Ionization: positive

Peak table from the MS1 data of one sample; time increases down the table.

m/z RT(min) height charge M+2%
250.861 11.21 1.4e1 - -
101.071 11.22 1.6e1 - -
100.957 11.22 1.5e1 - -
267.899 11.22 8.4e0 - -
124.958 11.24 1.0e1 - -
109.515 11.24 6.1e0 - -
211.427 11.24 5.1e0 - -
140.953 11.27 2.3e1 - -
308.884 11.27 7.1e0 - -
241.879 11.29 1.5e1 - -
189.927 11.29 1.2e1 - -
246.877 11.29 6.2e0 - -
126.963 11.29 6.1e0 - -
245.881 11.31 1.9e1 - -
293.889 11.31 1.1e1 - -
185.921 11.32 1.2e1 - -
111.966 11.34 5.1e0 - -
116.968 11.36 9.1e0 - -
281.894 11.36 3.0e0 - -
147.950 11.38 1.1e1 - -
102.008 11.38 8.1e0 - -
259.848 11.38 5.1e0 - -
187.979 11.39 6.1e0 - -
119.958 11.41 1.4e1 - -
250.866 11.43 1.4e1 - -
261.893 11.43 4.1e0 - -
291.889 11.44 1.8e1 - -
241.882 11.44 1.8e1 - -
189.922 11.44 9.1e0 - -
112.956 11.44 8.5e0 - -
185.925 11.46 1.4e1 - -
108.961 11.46 1.2e1 - -
179.073 11.46 9.1e0 - -
274.879 11.46 6.1e0 - -
165.981 11.48 4.1e0 - -
100.959 11.49 2.1e1 - -
108.964 11.49 1.0e1 - -
103.963 11.49 9.8e0 - -
187.986 11.49 5.1e0 - -
100.261 11.49 3.0e0 - -
101.067 11.51 1.3e1 - -
293.881 11.51 1.2e1 - -
102.504 11.51 1.1e1 - -
156.981 11.51 1.1e1 - -
178.992 11.53 1.1e1 - -
295.883 11.53 8.1e0 - -
140.956 11.55 2.4e1 - -
142.988 11.55 1.9e1 - -
153.960 11.55 1.4e1 - -
189.929 11.55 9.2e0 - -
284.904 11.55 9.1e0 - -
149.028 11.55 5.1e0 - -
300.876 11.58 8.2e0 - -
252.863 11.60 1.7e1 - -
181.923 11.60 1.3e1 - -
130.969 11.60 4.1e0 - -
147.935 11.61 1.2e1 - -
109.513 11.61 6.1e0 - -
153.121 11.63 7.8e0 - -
103.960 11.63 7.1e0 - -
283.846 11.63 4.1e0 - -
182.965 11.65 2.8e1 - -
114.959 11.65 1.7e1 - -
149.931 11.65 8.1e0 - -
158.007 11.65 8.1e0 - -
128.031 11.65 6.1e0 - -
133.931 11.65 6.1e0 - -
293.886 11.66 1.4e1 - -
188.978 11.68 1.0e1 - -
250.865 11.70 1.4e1 - -
298.089 11.70 7.1e0 - -
297.084 11.72 1.2e1 - -
391.279 11.72 1.2e1 - -
146.959 11.72 6.1e0 - -
161.967 11.73 8.1e0 - -
156.983 11.75 1.0e1 - -
183.962 11.75 8.2e0 - -
281.047 11.75 8.1e0 - -
182.961 11.77 2.6e1 - -
125.964 11.77 1.0e1 - -
241.888 11.78 1.1e1 - -
313.906 11.78 1.0e1 - -
119.961 11.80 1.3e1 - -
124.959 11.80 8.0e0 - -
241.882 11.82 2.0e1 - -
113.014 11.82 7.1e0 - -
140.951 11.84 1.6e1 - -
109.518 11.84 4.1e0 - -
282.279 11.85 1.3e1 - -
283.854 11.85 8.1e0 - -
154.964 11.87 1.8e1 - -
111.521 11.87 1.8e1 - -
147.937 11.87 1.7e1 - -
250.862 11.87 1.6e1 - -
616.465 11.87 1.2e1 - -
153.955 11.87 1.1e1 - -
112.515 11.87 9.1e0 - -
498.399 11.87 5.1e0 - -
178.994 11.89 9.1e0 - -
161.969 11.89 6.1e0 - -
113.016 11.89 6.1e0 - -
187.927 11.90 1.8e1 - -
106.903 11.90 3.0e0 - -
158.961 11.92 2.4e1 - -
119.957 11.92 9.1e0 - -
176.954 11.92 4.1e0 - -
467.353 11.94 6.1e0 - -
440.361 11.95 2.5e1 - -
256.912 11.95 6.3e0 - -
424.347 11.95 5.1e0 - -
252.858 11.97 1.4e1 - -
181.926 11.97 1.0e1 - -
128.952 11.97 8.1e0 - -
108.960 11.97 5.1e0 - -
396.329 11.99 2.3e1 - -
114.963 11.99 1.4e1 - -
297.078 11.99 1.2e1 - -
153.963 11.99 1.1e1 - -
335.277 12.01 1.5e1 - -
221.086 12.01 5.1e0 - -
119.960 12.02 1.3e1 - -
102.006 12.02 7.1e0 - -
111.520 12.04 1.3e1 - -
179.066 12.04 1.2e1 - -
542.436 12.04 4.1e0 - -
100.398 12.04 3.1e0 - -
149.935 12.06 1.2e1 - -
281.056 12.06 7.1e0 - -
100.961 12.07 2.0e1 - -
352.302 12.07 8.8e0 - -
105.958 12.07 3.7e0 - -
171.153 12.09 3.0e0 - -
245.879 12.11 2.0e1 - -
396.322 12.11 9.1e0 - -
223.989 12.11 8.1e0 - -
300.863 12.12 5.7e0 - -
100.956 12.14 1.8e1 - -
252.866 12.14 1.1e1 - -
153.128 12.14 9.1e0 - -
176.950 12.14 5.1e0 - -
105.964 12.14 4.1e0 - -
144.986 12.16 1.0e1 - -
112.515 12.16 9.1e0 - -
111.518 12.16 8.1e0 - -
100.241 12.16 5.1e0 - -
116.972 12.18 9.1e0 - -
103.962 12.18 8.1e0 - -
144.961 12.18 5.1e0 - -
187.926 12.19 1.6e1 - -
241.885 12.19 1.3e1 - -
118.965 12.19 1.0e1 - -
247.879 12.19 9.1e0 - -
211.428 12.19 5.1e0 - -
100.191 12.21 3.0e0 - -
135.971 12.23 2.2e1 - -
154.966 12.23 1.4e1 - -
250.860 12.24 1.4e1 - -
119.961 12.24 1.1e1 - -
302.869 12.24 7.1e0 - -
108.913 12.24 4.1e0 - -
116.965 12.26 9.1e0 - -
158.966 12.28 2.8e1 - -
293.889 12.28 1.2e1 - -
484.371 12.28 9.1e0 - -
137.966 12.29 1.6e1 - -
313.898 12.29 1.1e1 - -
112.960 12.29 9.1e0 - -
556.426 12.29 4.1e0 - -
281.053 12.31 1.0e1 - -
124.962 12.31 7.1e0 - -
108.903 12.31 5.5e0 - -
110.977 12.31 4.1e0 - -
241.885 12.33 2.0e1 - -
187.922 12.33 1.5e1 - -
118.961 12.33 1.0e1 - -
248.873 12.33 5.1e0 - -
158.962 12.35 1.9e1 - -
223.986 12.35 1.0e1 - -
391.276 12.36 1.6e1 - -
100.072 12.38 7.1e0 - -
142.993 12.41 2.0e1 - -
111.522 12.41 1.6e1 - -
252.860 12.41 1.6e1 - -
153.957 12.41 1.1e1 - -
109.969 12.41 8.1e0 - -
137.961 12.43 1.7e1 - -
102.127 12.43 6.1e0 - -
119.957 12.45 1.8e1 - -
108.516 12.46 1.4e1 - -
149.929 12.46 1.2e1 - -
167.055 12.46 7.6e0 - -
182.960 12.48 2.5e1 - -
355.067 12.48 2.3e1 - -
298.083 12.48 2.2e1 - -
293.883 12.48 1.0e1 - -
183.926 12.48 7.1e0 - -
655.289 12.48 6.1e0 - -
381.083 12.50 2.3e1 - -
279.154 12.50 2.3e1 - -
245.877 12.50 1.6e1 - -
